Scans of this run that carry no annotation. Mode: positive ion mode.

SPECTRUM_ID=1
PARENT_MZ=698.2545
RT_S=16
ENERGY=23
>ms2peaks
#1 75.8816=22
#2 78.8760=21
#3 79.0967=24
#4 84.8894=22
#5 100.8878=26
#6 195.1340=24
#7 200.1182=24
#8 202.0778=100
#9 228.9715=30
#10 236.2348=25
#11 239.0953=38
#12 240.0655=22
#13 272.0811=25
#14 295.1030=36
#15 319.6759=25
#16 369.1220=29
#17 379.8916=24
END

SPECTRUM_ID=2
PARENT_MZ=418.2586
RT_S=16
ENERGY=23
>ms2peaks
#1 52.0586=16
#2 54.9806=18
#3 78.9522=16
#4 80.0484=19
#5 200.0001=20
#6 202.0777=100
#7 228.9689=22
#8 234.0388=18
END

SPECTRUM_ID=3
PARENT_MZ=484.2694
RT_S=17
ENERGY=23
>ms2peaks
#1 54.0854=26
#2 158.9292=28
#3 161.2053=24
#4 164.8136=23
#5 228.9670=49
#6 313.3283=26
#7 484.2761=100
END

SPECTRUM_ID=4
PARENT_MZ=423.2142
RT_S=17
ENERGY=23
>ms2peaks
#1 165.9846=6
#2 178.0813=5
#3 228.9686=9
#4 423.2139=100
END

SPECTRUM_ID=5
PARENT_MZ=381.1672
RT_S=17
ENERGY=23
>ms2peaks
#1 136.0777=6
#2 179.0719=6
#3 202.7916=6
#4 303.7529=5
#5 381.1677=100
END

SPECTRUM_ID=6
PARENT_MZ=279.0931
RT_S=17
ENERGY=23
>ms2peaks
#1 57.5030=4
#2 156.2119=4
#3 181.6604=4
#4 185.2684=4
#5 203.4034=4
#6 220.5714=5
#7 228.9606=6
#8 232.5540=5
#9 263.0139=4
#10 279.0934=100
END

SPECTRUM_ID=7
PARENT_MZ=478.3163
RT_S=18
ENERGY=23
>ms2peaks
#1 103.8558=98
#2 135.1464=87
#3 230.8358=100
#4 284.9754=92
END

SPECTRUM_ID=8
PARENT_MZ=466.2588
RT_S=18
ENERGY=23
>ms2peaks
#1 86.0733=27
#2 92.0594=27
#3 95.0723=29
#4 116.0485=28
#5 228.9582=100
#6 228.9737=81
#7 253.0455=27
#8 356.2977=29
#9 434.4250=30
END

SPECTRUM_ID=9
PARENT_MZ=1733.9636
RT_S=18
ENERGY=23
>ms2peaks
#1 164.2273=86
#2 189.1575=100
#3 218.3193=100
#4 262.6988=79
#5 267.5198=89
#6 389.8922=88
#7 478.7761=90
#8 560.1223=86
#9 722.7541=91
#10 854.8273=95
#11 984.7448=93
END

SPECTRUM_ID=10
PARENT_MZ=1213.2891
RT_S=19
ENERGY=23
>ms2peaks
#1 278.2486=84
#2 331.4034=100
#3 416.9691=83
#4 769.6562=84
#5 1006.5392=88
END

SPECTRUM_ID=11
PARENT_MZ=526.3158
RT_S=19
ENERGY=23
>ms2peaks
#1 79.9230=87
#2 134.1045=82
#3 228.9704=100
#4 504.3800=83
#5 506.0520=76
END

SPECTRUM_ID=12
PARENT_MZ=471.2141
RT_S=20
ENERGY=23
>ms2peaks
#1 80.0040=11
#2 82.1154=12
#3 127.1299=11
#4 170.8271=13
#5 228.9648=17
#6 299.0688=11
#7 469.1638=14
#8 471.2132=100
END

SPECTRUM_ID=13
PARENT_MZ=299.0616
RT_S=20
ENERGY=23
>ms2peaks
#1 68.9061=48
#2 80.0987=47
#3 114.1124=58
#4 222.2753=52
#5 225.1271=100
#6 228.9681=65
#7 234.7513=47
END

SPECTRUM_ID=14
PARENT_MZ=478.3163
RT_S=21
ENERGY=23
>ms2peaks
#1 150.9417=99
#2 158.0767=100
#3 163.0782=100
#4 181.0485=95
END

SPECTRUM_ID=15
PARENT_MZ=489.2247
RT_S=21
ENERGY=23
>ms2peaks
#1 96.0219=5
#2 103.9797=5
#3 200.9028=5
#4 228.9654=6
#5 316.0152=5
#6 390.7456=6
#7 439.6950=6
#8 480.5520=7
#9 485.0260=6
#10 489.2258=100
END

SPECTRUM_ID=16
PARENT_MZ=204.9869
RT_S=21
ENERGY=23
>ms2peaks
#1 71.0692=13
#2 85.0004=9
#3 88.9781=16
#4 93.1116=9
#5 204.9870=100
END

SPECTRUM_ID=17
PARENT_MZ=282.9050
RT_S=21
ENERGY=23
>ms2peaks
#1 64.0053=82
#2 158.0517=82
#3 166.8826=92
#4 198.1743=100
#5 228.9661=91
#6 234.9663=75
#7 263.1555=91
END

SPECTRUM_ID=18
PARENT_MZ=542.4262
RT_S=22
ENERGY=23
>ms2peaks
#1 65.9864=100
#2 151.0508=95
#3 175.8445=94
#4 304.7557=99
END

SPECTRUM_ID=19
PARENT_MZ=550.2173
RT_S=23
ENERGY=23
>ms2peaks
#1 59.1472=13
#2 63.1469=13
#3 82.6985=16
#4 177.7239=16
#5 194.5654=14
#6 228.9658=100
#7 440.6714=13
END

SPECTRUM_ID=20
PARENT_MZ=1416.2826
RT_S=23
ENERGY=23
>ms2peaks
#1 202.0658=100
#2 228.9596=52
#3 263.2010=52
#4 449.0704=59
#5 1156.6224=54
#6 1202.0027=67
END

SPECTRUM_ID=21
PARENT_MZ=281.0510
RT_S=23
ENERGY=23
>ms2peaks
#1 53.0712=33
#2 88.8663=31
#3 162.2130=34
#4 202.0890=57
#5 228.9694=85
#6 235.8136=33
#7 281.0508=100
END

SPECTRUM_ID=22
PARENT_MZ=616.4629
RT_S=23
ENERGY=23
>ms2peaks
#1 70.0289=13
#2 74.9808=11
#3 202.0891=23
#4 228.9654=100
#5 489.2918=12
END

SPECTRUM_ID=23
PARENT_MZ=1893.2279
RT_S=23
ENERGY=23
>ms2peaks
#1 168.2382=75
#2 197.0064=72
#3 202.0889=100
#4 232.1496=69
#5 259.3748=83
#6 344.5966=62
#7 355.5951=66
#8 380.4618=70
#9 555.0392=83
#10 1216.7200=86
#11 1666.9504=85
END

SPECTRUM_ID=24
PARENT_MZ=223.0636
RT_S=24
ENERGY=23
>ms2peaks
#1 65.9838=22
#2 111.1038=26
#3 146.0605=25
#4 152.9956=24
#5 207.0320=37
#6 223.0638=100
END

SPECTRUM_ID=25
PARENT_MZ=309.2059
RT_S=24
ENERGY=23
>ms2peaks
#1 105.9058=51
#2 123.0021=45
#3 135.1112=47
#4 145.9182=38
#5 228.9575=87
#6 228.9723=100
#7 303.7159=48
END

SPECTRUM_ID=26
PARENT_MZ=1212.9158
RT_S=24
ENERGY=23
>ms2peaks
#1 139.8448=78
#2 159.8304=87
#3 232.9582=83
#4 306.1339=100
#5 317.6939=79
#6 416.6579=91
#7 693.1434=93
#8 761.0170=92
#9 1076.8434=95
END

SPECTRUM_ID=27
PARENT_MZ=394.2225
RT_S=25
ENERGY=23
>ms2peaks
#1 173.8563=48
#2 202.0889=95
#3 228.9667=100
#4 273.0459=55
#5 294.8005=55
#6 301.3124=63
#7 324.3601=63
#8 370.9865=53
END

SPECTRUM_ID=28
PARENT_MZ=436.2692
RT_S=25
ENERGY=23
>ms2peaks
#1 57.0377=83
#2 91.9297=69
#3 132.1434=77
#4 234.9051=76
#5 335.7882=100
#6 403.8551=87
#7 422.0346=71
END

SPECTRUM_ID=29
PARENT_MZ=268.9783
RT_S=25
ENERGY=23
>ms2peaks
#1 102.8999=31
#2 104.1246=31
#3 202.0891=66
#4 228.9638=100
END

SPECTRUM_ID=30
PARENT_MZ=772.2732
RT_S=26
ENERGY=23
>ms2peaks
#1 80.9477=82
#2 249.9514=81
#3 255.8253=77
#4 328.3586=92
#5 391.1071=96
#6 458.8969=94
#7 661.1503=100
END

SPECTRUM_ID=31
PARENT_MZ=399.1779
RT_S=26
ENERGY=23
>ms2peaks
#1 77.9613=2
#2 185.1704=2
#3 270.1011=2
#4 342.2477=2
#5 372.9227=2
#6 399.1776=100
END

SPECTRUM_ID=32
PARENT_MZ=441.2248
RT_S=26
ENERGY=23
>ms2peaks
#1 202.0890=7
#2 228.9570=3
#3 250.0967=3
#4 308.6809=4
#5 385.3756=3
#6 407.4148=3
#7 441.2243=100
END

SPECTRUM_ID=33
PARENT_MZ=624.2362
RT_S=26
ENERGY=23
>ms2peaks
#1 113.0900=100
#2 144.9968=84
#3 226.8669=80
#4 228.9666=100
#5 230.1223=84
#6 313.9614=87
END

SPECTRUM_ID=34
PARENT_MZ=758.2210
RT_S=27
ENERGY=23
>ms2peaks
#1 81.9364=5
#2 88.9785=5
#3 149.0451=17
#4 167.0556=6
#5 187.9127=5
#6 213.8705=5
#7 221.0844=20
#8 225.0429=11
#9 228.9594=8
#10 228.9719=5
#11 239.0953=18
#12 281.0504=47
#13 295.1037=10
#14 299.0613=100
#15 341.0175=13
#16 355.0692=51
#17 359.0280=37
#18 415.0364=45
#19 429.0880=78
#20 503.1068=49
#21 652.1935=5
#22 715.3143=6
END

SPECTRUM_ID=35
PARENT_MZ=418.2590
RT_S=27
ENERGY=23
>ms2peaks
#1 85.0729=85
#2 98.1112=84
#3 111.9815=91
#4 169.0429=96
#5 221.8599=90
#6 317.1738=100
END

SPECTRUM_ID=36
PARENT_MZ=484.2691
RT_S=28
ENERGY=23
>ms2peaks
#1 85.8766=24
#2 108.0230=23
#3 228.9682=38
#4 484.2753=100
END

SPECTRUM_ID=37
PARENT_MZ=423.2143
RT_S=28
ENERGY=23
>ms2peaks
#1 88.9781=6
#2 124.0794=5
#3 228.9597=8
#4 228.9717=6
#5 396.1933=5
#6 423.2137=100
END

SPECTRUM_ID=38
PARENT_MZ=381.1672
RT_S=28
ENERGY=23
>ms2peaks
#1 67.9368=5
#2 109.9372=5
#3 202.0890=10
#4 228.9665=11
#5 298.2970=6
#6 305.7887=6
#7 335.8676=5
#8 381.1672=100
END

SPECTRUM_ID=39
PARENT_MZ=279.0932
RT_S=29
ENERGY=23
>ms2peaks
#1 54.9111=4
#2 194.9930=5
#3 228.9646=10
#4 251.8627=5
#5 279.0933=100
END

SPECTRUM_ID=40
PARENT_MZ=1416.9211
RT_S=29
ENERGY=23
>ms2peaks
#1 228.9597=80
#2 235.0295=91
#3 296.9876=70
#4 418.2348=100
#5 1078.8408=87
END

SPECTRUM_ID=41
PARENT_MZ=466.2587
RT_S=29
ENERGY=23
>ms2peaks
#1 52.8925=91
#2 63.0641=77
#3 86.0851=88
#4 404.3520=88
#5 448.0591=100
END

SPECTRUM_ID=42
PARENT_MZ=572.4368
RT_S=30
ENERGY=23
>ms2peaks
#1 64.9773=17
#2 121.8858=15
#3 150.9852=17
#4 202.0771=100
#5 203.0843=16
#6 396.1171=14
#7 489.8899=17
#8 538.1482=15
END

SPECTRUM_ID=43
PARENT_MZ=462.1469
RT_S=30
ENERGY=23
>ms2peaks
#1 54.9044=14
#2 60.8864=15
#3 129.9023=15
#4 132.9000=15
#5 148.9282=14
#6 202.0782=100
#7 208.8356=15
#8 228.9671=37
#9 429.9359=15
END

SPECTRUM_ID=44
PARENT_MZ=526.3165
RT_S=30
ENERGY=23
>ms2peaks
#1 74.0952=16
#2 88.9781=16
#3 202.0777=100
#4 203.0843=18
#5 228.9716=17
#6 242.0265=17
END

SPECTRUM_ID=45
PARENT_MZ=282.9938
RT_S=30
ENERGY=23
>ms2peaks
#1 53.1156=24
#2 54.2483=30
#3 59.8041=25
#4 76.6512=25
#5 103.4783=23
#6 104.5548=27
#7 105.3624=29
#8 129.3423=28
#9 155.1667=26
#10 202.0782=100
END

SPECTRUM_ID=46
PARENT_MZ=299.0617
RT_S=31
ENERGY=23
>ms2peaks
#1 53.9611=18
#2 78.9468=20
#3 169.9226=19
#4 197.2135=21
#5 202.0777=100
END

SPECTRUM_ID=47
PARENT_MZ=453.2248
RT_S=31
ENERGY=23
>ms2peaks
#1 87.9144=18
#2 202.0783=100
#3 228.9617=29
#4 267.2937=18
#5 286.8516=19
#6 311.1582=17
#7 403.2111=20
#8 453.2247=72
END

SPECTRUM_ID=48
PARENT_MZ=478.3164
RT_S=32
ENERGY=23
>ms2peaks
#1 102.0393=20
#2 110.0406=17
#3 202.0781=100
#4 228.9663=22
END

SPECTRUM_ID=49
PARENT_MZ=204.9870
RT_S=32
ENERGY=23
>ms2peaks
#1 88.9783=15
#2 155.9741=14
#3 187.0591=10
#4 202.0776=86
#5 204.9871=100
END

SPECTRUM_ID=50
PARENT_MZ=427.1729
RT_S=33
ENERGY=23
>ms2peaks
#1 55.9141=14
#2 57.0613=14
#3 126.1105=16
#4 152.0182=16
#5 172.0689=15
#6 202.0658=34
#7 228.9703=100
#8 427.1714=82
END

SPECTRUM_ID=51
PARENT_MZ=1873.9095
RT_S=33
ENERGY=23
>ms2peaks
#1 161.8657=12
#2 228.9652=100
#3 250.2705=12
#4 259.7134=13
#5 282.8820=12
#6 321.7636=13
#7 630.6819=12
#8 650.7750=13
#9 751.4930=15
#10 914.1174=14
#11 937.3340=13
#12 959.1734=14
#13 1695.5684=16
END

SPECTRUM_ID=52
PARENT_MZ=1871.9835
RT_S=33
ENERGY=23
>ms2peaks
#1 166.5553=88
#2 190.3235=73
#3 221.4718=85
#4 238.3435=90
#5 447.6331=75
#6 703.4482=85
#7 768.9479=93
#8 791.4284=84
#9 848.7208=79
#10 1016.6936=97
#11 1025.2831=100
#12 1416.6116=88
#13 1428.8834=87
END

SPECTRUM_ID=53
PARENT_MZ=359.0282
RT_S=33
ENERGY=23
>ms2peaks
#1 128.9785=44
#2 202.0658=100
#3 220.1349=49
#4 228.9607=56
#5 286.7043=51
#6 325.0898=39
END

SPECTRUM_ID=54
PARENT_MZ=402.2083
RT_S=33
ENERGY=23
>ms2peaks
#1 67.0958=76
#2 204.0287=100
#3 301.2584=72
#4 323.2572=70
END

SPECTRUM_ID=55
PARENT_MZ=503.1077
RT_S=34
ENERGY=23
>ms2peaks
#1 202.0658=62
#2 228.9697=44
#3 281.0511=40
#4 299.0617=100
#5 415.0382=67
END

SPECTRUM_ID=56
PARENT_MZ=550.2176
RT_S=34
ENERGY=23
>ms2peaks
#1 82.9697=84
#2 174.0757=82
#3 180.8323=88
#4 182.0153=94
#5 185.9575=95
#6 228.9631=100
END

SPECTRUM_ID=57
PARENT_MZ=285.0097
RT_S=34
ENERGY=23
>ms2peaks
#1 51.0644=32
#2 53.0588=36
#3 140.9048=33
#4 194.9742=40
#5 202.0657=84
#6 207.0211=29
#7 228.9553=53
#8 228.9710=100
#9 269.0809=31
END

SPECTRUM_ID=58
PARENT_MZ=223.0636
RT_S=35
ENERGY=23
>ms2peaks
#1 82.8967=13
#2 94.9374=14
#3 223.0638=100
END

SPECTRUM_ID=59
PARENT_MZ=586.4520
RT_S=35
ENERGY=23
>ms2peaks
#1 121.1563=14
#2 138.9331=14
#3 141.9103=15
#4 147.8365=16
#5 199.8367=15
#6 220.0410=20
#7 228.9620=100
#8 350.8289=15
#9 504.5840=19
END

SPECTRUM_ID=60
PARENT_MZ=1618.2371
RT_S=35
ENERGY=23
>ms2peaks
#1 151.8512=60
#2 189.0771=49
#3 202.0888=100
#4 252.5698=55
#5 426.4472=53
#6 616.6887=52
#7 734.4429=44
#8 743.7715=62
#9 771.6851=53
#10 1370.4296=52
END

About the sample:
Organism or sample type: Homo sapiens
Mass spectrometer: Thermo Orbitrap Exploris 240
Sample: treatment: mock infection; material: cultured fibroblast cells; time: 48 hours post infection; strain: HFF-hTERT fibroblasts; chromatography: Reversed phase; Phenomenex Kinetex C18 (100 x 2.1mm,2.6um); infection status: Uninfected
Data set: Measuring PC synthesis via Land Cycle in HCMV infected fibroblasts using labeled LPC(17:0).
